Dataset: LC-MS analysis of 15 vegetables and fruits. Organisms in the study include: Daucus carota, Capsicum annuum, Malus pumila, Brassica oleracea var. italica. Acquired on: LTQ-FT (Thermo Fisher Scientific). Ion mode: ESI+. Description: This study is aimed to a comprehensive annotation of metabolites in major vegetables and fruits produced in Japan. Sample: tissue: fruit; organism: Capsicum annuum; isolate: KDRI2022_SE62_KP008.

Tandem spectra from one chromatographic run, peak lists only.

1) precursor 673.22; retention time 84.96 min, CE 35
336.15 / 166 | 404.25 / 156 | 410.95 / 235 | 418.30 / 194 | 419.32 / 162 | 497.08 / 249 | 513.18 / 227 | 520.88 / 214 | 541.00 / 176 | 568.05 / 335 | 583.66 / 319 | 584.76 / 336 | 585.90 / 193 | 591.35 / 142 | 597.26 / 146 | 598.45 / 148 | 599.32 / 257 | 613.42 / 275 | 615.39 / 234 | 623.29 / 218 | 629.32 / 936 | 630.42 / 530 | 637.92 / 425 | 641.11 / 163 | 645.05 / 149 | 654.94 / 1000 | 655.70 / 485 | 663.70 / 171

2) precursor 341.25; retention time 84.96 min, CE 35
108.84 / 19 | 121.03 / 11 | 123.05 / 23 | 135.05 / 12 | 151.11 / 14 | 163.09 / 13 | 169.02 / 11 | 221.11 / 12 | 227.11 / 11 | 247.16 / 39 | 249.24 / 12 | 255.25 / 10 | 273.04 / 16 | 287.27 / 14 | 301.33 / 17 | 307.23 / 58 | 325.22 / 1000 | 326.16 / 11 | 334.19 / 14

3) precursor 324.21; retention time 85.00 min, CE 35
212.09 / 37 | 268.13 / 1000 | 306.15 / 15

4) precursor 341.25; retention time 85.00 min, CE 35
108.97 / 17 | 110.95 / 11 | 123.01 / 19 | 144.97 / 12 | 163.07 / 18 | 169.02 / 11 | 170.88 / 13 | 173.13 / 12 | 175.05 / 16 | 207.00 / 11 | 218.88 / 11 | 221.10 / 17 | 247.04 / 26 | 249.14 / 19 | 296.56 / 17 | 301.30 / 16 | 307.24 / 96 | 325.20 / 1000 | 326.25 / 16

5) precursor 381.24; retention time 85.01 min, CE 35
120.86 / 12 | 131.00 / 11 | 168.83 / 13 | 281.17 / 15 | 289.10 / 15 | 291.27 / 20 | 293.05 / 24 | 308.37 / 37 | 318.98 / 10 | 321.42 / 22 | 323.15 / 24 | 335.77 / 25 | 338.11 / 18 | 339.94 / 30 | 345.18 / 25 | 363.22 / 1000 | 364.25 / 46

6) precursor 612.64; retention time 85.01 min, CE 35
226.06 / 135 | 235.18 / 189 | 305.26 / 627 | 307.41 / 138 | 347.49 / 206 | 348.43 / 637 | 349.19 / 380 | 350.14 / 896 | 352.58 / 176 | 355.16 / 222 | 395.64 / 319 | 400.28 / 156 | 450.72 / 369 | 458.45 / 146 | 467.68 / 385 | 555.08 / 209 | 556.05 / 184 | 566.25 / 213 | 567.75 / 360 | 571.00 / 146 | 576.01 / 602 | 581.08 / 205 | 582.11 / 206 | 585.88 / 171 | 588.67 / 148 | 594.44 / 947 | 595.36 / 1000 | 612.65 / 266

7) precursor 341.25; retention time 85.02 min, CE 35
107.02 / 14 | 108.86 / 17 | 120.92 / 35 | 121.99 / 18 | 122.98 / 13 | 135.01 / 34 | 135.93 / 17 | 148.94 / 16 | 150.03 / 22 | 156.90 / 15 | 158.04 / 13 | 162.12 / 11 | 162.91 / 12 | 164.17 / 12 | 187.89 / 18 | 217.11 / 31 | 218.14 / 26 | 231.32 / 20 | 232.10 / 18 | 246.05 / 19 | 247.29 / 36 | 248.19 / 66 | 300.08 / 22 | 306.26 / 25 | 314.23 / 12 | 323.28 / 78 | 324.26 / 1000 | 325.31 / 14

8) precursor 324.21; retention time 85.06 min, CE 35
212.02 / 35 | 268.11 / 1000 | 306.20 / 17

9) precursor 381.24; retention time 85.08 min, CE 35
185.43 / 14 | 257.03 / 12 | 293.13 / 26 | 295.95 / 15 | 308.37 / 54 | 314.24 / 19 | 319.13 / 15 | 321.22 / 25 | 323.32 / 11 | 338.60 / 12 | 339.51 / 16 | 345.14 / 19 | 363.25 / 1000 | 364.34 / 40

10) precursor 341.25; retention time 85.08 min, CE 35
108.96 / 22 | 122.95 / 18 | 135.02 / 18 | 136.98 / 15 | 158.96 / 14 | 163.08 / 16 | 174.97 / 11 | 182.95 / 13 | 184.84 / 13 | 189.02 / 10 | 203.17 / 11 | 247.17 / 31 | 249.30 / 13 | 263.18 / 13 | 269.22 / 10 | 273.33 / 19 | 296.44 / 11 | 297.23 / 14 | 301.27 / 19 | 307.31 / 60 | 323.12 / 10 | 325.19 / 1000 | 334.53 / 16

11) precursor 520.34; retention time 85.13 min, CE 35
183.94 / 490 | 379.30 / 57 | 434.65 / 14 | 502.33 / 1000

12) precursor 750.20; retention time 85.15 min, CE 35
272.96 / 103 | 304.29 / 86 | 356.22 / 123 | 375.07 / 89 | 391.30 / 73 | 403.16 / 126 | 405.30 / 70 | 433.64 / 61 | 439.41 / 242 | 441.37 / 77 | 494.44 / 91 | 529.59 / 282 | 535.38 / 176 | 549.50 / 122 | 553.30 / 134 | 556.32 / 138 | 565.46 / 105 | 603.47 / 258 | 611.59 / 96 | 629.34 / 79 | 633.00 / 167 | 667.57 / 101 | 669.04 / 294 | 691.41 / 214 | 703.23 / 291 | 705.83 / 139 | 731.47 / 1000 | 732.33 / 168

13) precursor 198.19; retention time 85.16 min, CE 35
66.96 / 139 | 68.80 / 494 | 71.96 / 192 | 78.93 / 256 | 80.95 / 470 | 82.90 / 1000 | 84.89 / 88 | 85.88 / 186 | 92.83 / 474 | 94.95 / 576 | 95.99 / 79 | 96.95 / 996 | 99.95 / 203 | 106.83 / 617 | 108.91 / 109 | 110.88 / 308 | 113.99 / 312 | 120.93 / 622 | 123.89 / 108 | 124.96 / 179 | 128.05 / 323 | 134.97 / 131 | 139.07 / 110 | 141.98 / 153 | 156.08 / 141 | 163.11 / 181 | 180.10 / 343 | 181.04 / 91

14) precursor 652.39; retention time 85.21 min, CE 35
208.92 / 41 | 286.07 / 51 | 299.26 / 75 | 308.30 / 52 | 309.25 / 88 | 317.30 / 142 | 323.21 / 68 | 333.06 / 51 | 371.13 / 1000 | 389.54 / 49 | 433.27 / 44 | 464.31 / 56 | 469.13 / 40 | 472.21 / 79 | 513.87 / 52 | 529.03 / 109 | 536.57 / 62 | 543.24 / 43 | 545.44 / 100 | 581.34 / 66 | 603.40 / 46 | 615.26 / 52 | 616.40 / 50 | 617.37 / 69 | 624.89 / 44 | 633.43 / 132 | 634.41 / 258 | 635.32 / 185

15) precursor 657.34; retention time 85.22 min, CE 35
239.25 / 20 | 287.09 / 87 | 339.41 / 29 | 347.22 / 12 | 383.09 / 13 | 393.23 / 1000 | 394.34 / 22 | 411.28 / 57 | 425.17 / 23 | 461.24 / 15 | 465.13 / 17 | 480.99 / 13 | 493.13 / 23 | 515.41 / 27 | 516.65 / 62 | 575.61 / 19 | 582.78 / 23 | 598.54 / 10 | 603.90 / 10 | 629.34 / 24 | 638.91 / 168 | 639.70 / 34 | 657.57 / 11

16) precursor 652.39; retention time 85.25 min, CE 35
191.05 / 46 | 205.01 / 59 | 209.06 / 37 | 227.29 / 46 | 313.02 / 49 | 317.29 / 96 | 325.49 / 45 | 334.21 / 29 | 342.16 / 37 | 371.10 / 1000 | 384.28 / 46 | 385.33 / 45 | 409.39 / 30 | 425.34 / 34 | 443.06 / 39 | 469.32 / 110 | 562.44 / 149 | 564.10 / 28 | 592.58 / 50 | 605.88 / 38 | 608.46 / 28 | 615.93 / 198 | 616.75 / 364 | 633.46 / 219 | 634.35 / 215 | 635.24 / 231 | 636.55 / 49 | 642.65 / 60

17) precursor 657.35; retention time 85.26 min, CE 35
287.10 / 40 | 371.23 / 11 | 393.25 / 1000 | 397.33 / 33 | 407.22 / 41 | 411.36 / 53 | 412.53 / 13 | 471.21 / 14 | 503.23 / 13 | 515.35 / 25 | 543.31 / 12 | 545.05 / 10 | 551.63 / 13 | 569.28 / 11 | 584.99 / 11 | 599.42 / 17 | 611.25 / 22 | 619.84 / 26 | 628.79 / 19 | 638.53 / 42 | 639.47 / 69

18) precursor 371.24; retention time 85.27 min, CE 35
108.89 / 117 | 126.97 / 197 | 132.90 / 91 | 134.95 / 86 | 144.92 / 288 | 176.99 / 43 | 189.20 / 43 | 191.08 / 282 | 207.12 / 65 | 209.09 / 578 | 227.10 / 219 | 252.91 / 48 | 271.20 / 89 | 275.15 / 56 | 277.33 / 73 | 280.81 / 46 | 283.26 / 52 | 289.09 / 98 | 293.09 / 44 | 297.05 / 76 | 299.35 / 110 | 305.24 / 222 | 309.00 / 72 | 317.20 / 890 | 335.27 / 212 | 353.18 / 1000 | 355.07 / 386 | 362.33 / 107

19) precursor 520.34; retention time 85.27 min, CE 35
184.00 / 293 | 185.03 / 40 | 258.18 / 20 | 301.12 / 12 | 338.65 / 10 | 380.37 / 26 | 403.26 / 10 | 405.80 / 15 | 431.08 / 12 | 435.40 / 19 | 447.34 / 13 | 477.45 / 11 | 487.39 / 13 | 503.39 / 1000 | 504.50 / 19

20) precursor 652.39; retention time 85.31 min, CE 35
209.04 / 16 | 237.28 / 14 | 247.05 / 80 | 260.21 / 16 | 266.39 / 34 | 269.04 / 13 | 275.20 / 20 | 281.16 / 12 | 289.42 / 13 | 305.37 / 16 | 309.35 / 37 | 317.11 / 78 | 353.10 / 23 | 363.31 / 23 | 371.22 / 1000 | 385.27 / 101 | 436.18 / 27 | 438.38 / 17 | 547.43 / 30 | 548.63 / 15 | 551.58 / 15 | 598.41 / 29 | 606.22 / 23 | 607.58 / 25 | 617.01 / 135 | 633.84 / 140 | 634.71 / 120 | 635.55 / 55

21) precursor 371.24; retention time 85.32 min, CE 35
108.94 / 82 | 121.04 / 53 | 126.92 / 321 | 133.01 / 63 | 135.00 / 126 | 144.96 / 389 | 146.97 / 49 | 171.05 / 49 | 189.10 / 67 | 191.11 / 261 | 207.12 / 127 | 209.23 / 456 | 224.89 / 52 | 227.13 / 182 | 259.13 / 42 | 263.07 / 41 | 275.25 / 42 | 289.26 / 160 | 293.17 / 86 | 299.24 / 164 | 305.15 / 283 | 317.25 / 1000 | 323.46 / 43 | 325.23 / 47 | 335.24 / 396 | 353.21 / 774 | 355.17 / 212 | 362.03 / 52

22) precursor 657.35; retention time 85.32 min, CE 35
287.09 / 31 | 393.23 / 1000 | 407.20 / 54 | 411.27 / 53 | 515.44 / 17 | 621.40 / 13 | 629.28 / 12 | 638.41 / 44 | 639.24 / 42

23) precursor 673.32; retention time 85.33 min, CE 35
224.09 / 224 | 285.19 / 197 | 317.26 / 170 | 355.99 / 148 | 357.21 / 432 | 370.50 / 173 | 373.28 / 199 | 400.20 / 174 | 409.19 / 314 | 413.29 / 322 | 417.46 / 246 | 433.39 / 225 | 467.36 / 305 | 481.29 / 234 | 484.50 / 224 | 499.45 / 481 | 502.69 / 283 | 549.39 / 252 | 565.24 / 267 | 568.34 / 234 | 573.53 / 150 | 615.22 / 168 | 623.49 / 298 | 627.52 / 493 | 637.07 / 721 | 640.54 / 144 | 654.54 / 241 | 655.26 / 1000

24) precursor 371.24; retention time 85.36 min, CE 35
108.93 / 113 | 120.97 / 58 | 122.94 / 40 | 126.90 / 357 | 135.01 / 145 | 144.93 / 532 | 149.06 / 65 | 164.99 / 66 | 189.04 / 130 | 191.13 / 326 | 207.09 / 123 | 209.08 / 649 | 227.14 / 275 | 263.29 / 62 | 275.31 / 40 | 277.29 / 95 | 281.16 / 41 | 283.33 / 40 | 287.23 / 87 | 289.13 / 193 | 299.14 / 244 | 305.22 / 397 | 317.20 / 1000 | 325.23 / 43 | 335.27 / 451 | 352.69 / 122 | 353.31 / 732 | 355.04 / 97

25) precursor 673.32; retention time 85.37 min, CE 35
224.18 / 90 | 252.85 / 141 | 295.35 / 175 | 397.68 / 97 | 409.08 / 317 | 411.43 / 436 | 423.46 / 79 | 438.44 / 110 | 470.36 / 185 | 473.32 / 91 | 487.46 / 103 | 493.19 / 96 | 543.98 / 111 | 568.55 / 270 | 583.18 / 94 | 592.32 / 190 | 609.79 / 141 | 613.28 / 171 | 626.43 / 118 | 627.31 / 119 | 631.10 / 89 | 639.27 / 175 | 641.10 / 353 | 642.97 / 167 | 644.88 / 119 | 654.73 / 1000 | 655.44 / 340 | 656.63 / 150

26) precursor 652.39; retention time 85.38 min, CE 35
200.97 / 58 | 247.07 / 41 | 265.27 / 71 | 305.36 / 27 | 310.24 / 59 | 323.41 / 88 | 349.24 / 35 | 350.66 / 27 | 354.37 / 40 | 371.12 / 606 | 372.10 / 1000 | 382.95 / 40 | 384.98 / 47 | 401.25 / 55 | 412.33 / 27 | 423.54 / 42 | 441.55 / 41 | 473.12 / 71 | 505.43 / 27 | 507.56 / 32 | 545.35 / 28 | 578.98 / 28 | 590.37 / 28 | 593.03 / 30 | 617.46 / 47 | 618.16 / 76 | 634.90 / 379 | 635.56 / 785

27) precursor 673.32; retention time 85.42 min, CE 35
299.09 / 134 | 347.42 / 120 | 409.23 / 318 | 417.48 / 161 | 442.90 / 97 | 483.29 / 271 | 491.36 / 91 | 495.53 / 109 | 515.18 / 140 | 530.30 / 156 | 538.38 / 93 | 550.07 / 151 | 588.16 / 430 | 595.49 / 162 | 598.41 / 152 | 599.19 / 91 | 607.51 / 166 | 609.75 / 135 | 612.79 / 122 | 615.14 / 236 | 631.15 / 187 | 632.11 / 201 | 638.39 / 146 | 641.31 / 122 | 649.46 / 91 | 654.56 / 114 | 655.39 / 1000 | 658.87 / 233

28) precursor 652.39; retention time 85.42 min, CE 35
201.18 / 28 | 208.99 / 71 | 213.32 / 29 | 214.79 / 29 | 226.98 / 48 | 234.95 / 25 | 245.26 / 24 | 247.41 / 50 | 248.13 / 32 | 283.16 / 39 | 306.21 / 39 | 318.35 / 26 | 321.31 / 35 | 371.07 / 386 | 372.12 / 1000 | 383.29 / 43 | 395.42 / 43 | 401.34 / 59 | 457.33 / 26 | 461.14 / 28 | 593.32 / 34 | 595.52 / 32 | 617.52 / 61 | 618.24 / 77 | 630.13 / 39 | 635.09 / 260 | 635.69 / 365 | 636.96 / 31

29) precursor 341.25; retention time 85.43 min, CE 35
106.92 / 24 | 108.99 / 27 | 120.92 / 55 | 132.97 / 13 | 135.05 / 88 | 147.01 / 12 | 149.02 / 34 | 151.07 / 13 | 157.00 / 15 | 159.11 / 11 | 161.05 / 20 | 169.09 / 12 | 173.00 / 28 | 175.10 / 10 | 183.05 / 20 | 186.98 / 15 | 205.09 / 12 | 217.05 / 17 | 231.16 / 46 | 245.21 / 40 | 247.21 / 83 | 259.07 / 13 | 295.30 / 12 | 299.02 / 25 | 305.32 / 32 | 313.15 / 11 | 323.26 / 1000 | 341.11 / 13

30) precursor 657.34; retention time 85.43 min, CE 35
287.19 / 39 | 288.16 / 14 | 393.22 / 1000 | 394.25 / 512 | 407.15 / 46 | 408.32 / 17 | 411.37 / 45 | 412.07 / 13 | 516.35 / 12 | 517.51 / 57 | 640.27 / 36

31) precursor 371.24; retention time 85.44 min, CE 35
108.98 / 38 | 126.80 / 154 | 135.06 / 30 | 136.01 / 34 | 144.89 / 187 | 145.81 / 101 | 175.96 / 50 | 190.02 / 49 | 192.09 / 100 | 207.19 / 39 | 209.15 / 101 | 210.24 / 244 | 228.14 / 87 | 262.63 / 35 | 264.39 / 32 | 278.24 / 47 | 280.18 / 400 | 288.17 / 36 | 290.25 / 76 | 294.11 / 38 | 300.15 / 112 | 306.28 / 198 | 318.27 / 643 | 326.11 / 1000 | 336.21 / 210 | 354.24 / 581 | 356.13 / 83 | 363.12 / 54

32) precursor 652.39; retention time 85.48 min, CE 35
247.27 / 71 | 283.24 / 69 | 300.33 / 73 | 317.65 / 58 | 318.38 / 130 | 323.17 / 88 | 343.25 / 48 | 354.51 / 34 | 371.04 / 616 | 372.09 / 1000 | 386.13 / 67 | 389.09 / 72 | 401.29 / 100 | 402.44 / 110 | 423.39 / 35 | 439.22 / 41 | 443.37 / 70 | 467.42 / 33 | 481.13 / 84 | 523.51 / 44 | 524.55 / 35 | 579.09 / 78 | 616.72 / 56 | 617.96 / 141 | 620.35 / 40 | 634.43 / 47 | 635.45 / 825 | 636.46 / 101

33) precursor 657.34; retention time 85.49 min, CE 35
287.13 / 88 | 393.26 / 1000 | 394.23 / 461 | 407.31 / 15 | 411.31 / 55 | 412.37 / 28 | 517.44 / 40 | 639.31 / 13 | 640.41 / 17

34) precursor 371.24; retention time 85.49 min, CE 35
108.91 / 43 | 126.91 / 121 | 127.99 / 73 | 136.12 / 42 | 145.00 / 178 | 145.92 / 88 | 190.14 / 51 | 191.33 / 57 | 192.12 / 101 | 208.14 / 78 | 209.22 / 114 | 210.14 / 293 | 227.14 / 48 | 228.22 / 52 | 277.22 / 44 | 278.35 / 60 | 280.23 / 473 | 282.32 / 38 | 288.42 / 49 | 290.02 / 92 | 300.25 / 120 | 306.11 / 236 | 318.20 / 621 | 326.07 / 1000 | 336.20 / 226 | 340.35 / 39 | 354.28 / 551 | 356.13 / 60

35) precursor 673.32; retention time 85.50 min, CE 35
267.43 / 210 | 308.47 / 185 | 332.34 / 200 | 340.30 / 202 | 362.87 / 397 | 380.30 / 193 | 387.12 / 239 | 427.16 / 338 | 445.34 / 187 | 456.22 / 258 | 457.38 / 273 | 463.57 / 198 | 481.10 / 207 | 486.16 / 568 | 489.08 / 370 | 495.29 / 588 | 532.84 / 244 | 581.31 / 254 | 595.12 / 642 | 607.20 / 273 | 622.07 / 168 | 628.22 / 242 | 639.18 / 246 | 642.50 / 210 | 643.63 / 344 | 655.78 / 267 | 656.41 / 1000 | 673.54 / 398

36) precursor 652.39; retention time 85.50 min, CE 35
207.12 / 63 | 233.05 / 42 | 284.32 / 51 | 303.13 / 42 | 323.26 / 55 | 331.17 / 41 | 337.31 / 154 | 338.33 / 48 | 357.00 / 72 | 371.05 / 303 | 372.22 / 105 | 373.15 / 259 | 379.31 / 54 | 389.25 / 77 | 390.24 / 91 | 399.23 / 96 | 409.44 / 85 | 469.20 / 633 | 469.86 / 103 | 494.29 / 54 | 522.33 / 499 | 600.73 / 95 | 608.17 / 66 | 618.03 / 132 | 618.87 / 64 | 635.63 / 1000 | 636.55 / 498 | 637.38 / 40

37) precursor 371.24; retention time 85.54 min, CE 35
108.89 / 49 | 126.95 / 216 | 127.87 / 58 | 144.95 / 256 | 145.88 / 112 | 190.03 / 56 | 191.04 / 58 | 192.15 / 169 | 207.11 / 46 | 208.06 / 72 | 209.25 / 182 | 210.19 / 354 | 227.13 / 64 | 228.08 / 192 | 234.09 / 51 | 278.16 / 71 | 280.19 / 428 | 282.25 / 43 | 283.31 / 65 | 290.29 / 191 | 294.12 / 57 | 300.27 / 167 | 306.23 / 192 | 318.28 / 846 | 325.99 / 1000 | 336.20 / 288 | 354.29 / 724 | 356.17 / 107

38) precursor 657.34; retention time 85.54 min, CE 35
287.10 / 45 | 288.13 / 19 | 393.22 / 1000 | 394.31 / 463 | 407.32 / 13 | 411.22 / 38 | 412.46 / 28 | 517.39 / 10

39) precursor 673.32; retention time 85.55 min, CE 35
283.97 / 263 | 285.29 / 179 | 302.98 / 281 | 337.25 / 181 | 348.02 / 158 | 360.64 / 295 | 372.41 / 167 | 408.82 / 278 | 409.44 / 1000 | 411.42 / 246 | 457.42 / 201 | 485.34 / 208 | 558.19 / 278 | 570.35 / 179 | 571.65 / 233 | 573.64 / 179 | 579.31 / 239 | 587.08 / 338 | 608.54 / 176 | 612.18 / 306 | 613.61 / 188 | 614.55 / 252 | 615.47 / 173 | 616.83 / 335 | 618.68 / 151 | 642.05 / 715 | 655.25 / 565 | 656.41 / 670

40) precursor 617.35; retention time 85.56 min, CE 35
229.02 / 152 | 247.11 / 832 | 285.34 / 99 | 309.32 / 191 | 317.24 / 86 | 329.14 / 111 | 335.20 / 95 | 353.27 / 1000 | 359.13 / 69 | 371.19 / 608 | 377.33 / 98 | 419.31 / 76 | 427.15 / 106 | 437.18 / 193 | 455.03 / 67 | 487.33 / 83 | 488.48 / 70 | 529.49 / 223 | 543.01 / 81 | 544.96 / 78 | 564.15 / 154 | 570.89 / 548 | 579.25 / 139 | 581.89 / 180 | 595.60 / 119 | 598.80 / 304 | 599.64 / 563 | 600.44 / 593

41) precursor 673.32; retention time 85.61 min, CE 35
265.19 / 246 | 266.30 / 404 | 283.29 / 199 | 293.00 / 172 | 385.26 / 244 | 391.31 / 177 | 409.20 / 360 | 410.27 / 271 | 450.50 / 386 | 489.61 / 216 | 496.48 / 324 | 517.29 / 178 | 520.94 / 194 | 525.06 / 219 | 526.43 / 216 | 569.26 / 198 | 573.55 / 179 | 600.36 / 194 | 609.13 / 178 | 611.48 / 180 | 638.38 / 199 | 640.86 / 270 | 642.50 / 1000 | 648.50 / 573 | 650.21 / 585 | 655.59 / 814 | 656.47 / 869 | 657.48 / 168

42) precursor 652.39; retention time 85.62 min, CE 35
247.28 / 121 | 264.19 / 90 | 265.23 / 118 | 317.13 / 84 | 323.53 / 142 | 337.05 / 476 | 337.83 / 102 | 370.96 / 363 | 372.14 / 546 | 373.26 / 558 | 383.22 / 188 | 390.17 / 181 | 399.24 / 166 | 403.15 / 88 | 418.20 / 71 | 469.12 / 573 | 469.80 / 214 | 522.30 / 712 | 531.51 / 219 | 568.58 / 134 | 593.40 / 79 | 594.54 / 76 | 605.69 / 86 | 619.31 / 218 | 624.23 / 75 | 635.63 / 1000 | 636.67 / 652 | 637.88 / 84

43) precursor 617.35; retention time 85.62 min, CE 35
189.13 / 122 | 233.18 / 124 | 247.00 / 599 | 271.37 / 130 | 276.18 / 103 | 310.08 / 101 | 317.48 / 111 | 353.29 / 1000 | 371.25 / 563 | 418.71 / 136 | 423.35 / 167 | 436.31 / 237 | 437.06 / 225 | 440.97 / 88 | 443.38 / 153 | 445.41 / 112 | 454.15 / 111 | 455.35 / 115 | 459.29 / 97 | 464.17 / 167 | 524.65 / 96 | 527.33 / 94 | 540.90 / 87 | 557.57 / 134 | 559.43 / 96 | 573.44 / 315 | 599.40 / 883 | 600.28 / 168

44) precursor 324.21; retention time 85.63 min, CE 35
212.11 / 34 | 268.10 / 1000 | 306.32 / 14

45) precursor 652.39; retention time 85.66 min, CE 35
209.20 / 15 | 227.22 / 12 | 247.09 / 33 | 289.30 / 20 | 299.38 / 21 | 305.09 / 20 | 317.17 / 60 | 335.09 / 18 | 353.17 / 19 | 371.09 / 1000 | 385.31 / 21 | 560.33 / 11 | 616.82 / 105 | 633.43 / 21 | 634.56 / 18

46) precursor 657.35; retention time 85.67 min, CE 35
287.06 / 53 | 393.25 / 1000 | 411.32 / 53

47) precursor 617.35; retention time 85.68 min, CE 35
221.07 / 134 | 229.16 / 107 | 247.06 / 537 | 253.21 / 93 | 286.33 / 124 | 317.52 / 122 | 322.60 / 100 | 327.16 / 76 | 353.16 / 1000 | 362.45 / 93 | 366.37 / 76 | 368.32 / 94 | 371.12 / 512 | 389.30 / 92 | 454.97 / 100 | 473.53 / 95 | 476.17 / 81 | 543.53 / 219 | 548.27 / 87 | 557.31 / 122 | 561.88 / 89 | 563.09 / 173 | 571.34 / 96 | 572.44 / 92 | 576.27 / 112 | 581.54 / 74 | 599.04 / 306 | 599.67 / 401

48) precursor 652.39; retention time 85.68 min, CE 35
213.83 / 87 | 235.09 / 73 | 272.27 / 57 | 280.10 / 67 | 284.00 / 90 | 323.34 / 79 | 324.70 / 63 | 327.23 / 116 | 337.27 / 101 | 371.19 / 413 | 372.13 / 125 | 373.18 / 455 | 413.20 / 86 | 435.41 / 72 | 439.27 / 60 | 469.30 / 743 | 495.03 / 59 | 522.39 / 296 | 526.04 / 67 | 531.51 / 90 | 580.28 / 64 | 612.42 / 59 | 618.70 / 103 | 619.43 / 98 | 623.46 / 60 | 635.64 / 1000 | 636.56 / 753 | 640.33 / 64

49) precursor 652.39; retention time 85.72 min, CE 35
209.09 / 17 | 246.99 / 41 | 255.15 / 13 | 275.18 / 11 | 305.48 / 26 | 313.27 / 11 | 317.15 / 39 | 323.39 / 13 | 353.50 / 12 | 371.18 / 1000 | 385.25 / 13 | 387.09 / 12 | 455.30 / 13 | 548.52 / 10 | 612.98 / 15 | 616.36 / 67 | 617.17 / 55 | 633.27 / 37 | 633.97 / 23 | 634.70 / 21

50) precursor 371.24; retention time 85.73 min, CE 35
108.82 / 81 | 120.92 / 49 | 126.81 / 354 | 132.97 / 34 | 134.98 / 121 | 144.94 / 468 | 148.96 / 39 | 164.94 / 45 | 176.96 / 40 | 189.01 / 83 | 191.04 / 291 | 207.18 / 123 | 209.06 / 502 | 227.11 / 205 | 263.10 / 43 | 271.20 / 51 | 275.41 / 47 | 277.19 / 65 | 281.21 / 33 | 287.19 / 48 | 289.25 / 89 | 293.33 / 50 | 299.32 / 200 | 305.28 / 375 | 317.16 / 1000 | 335.25 / 335 | 353.21 / 582 | 355.07 / 36

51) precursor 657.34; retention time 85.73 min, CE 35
287.04 / 61 | 393.21 / 1000 | 394.14 / 11 | 407.17 / 12 | 411.31 / 43 | 639.49 / 24
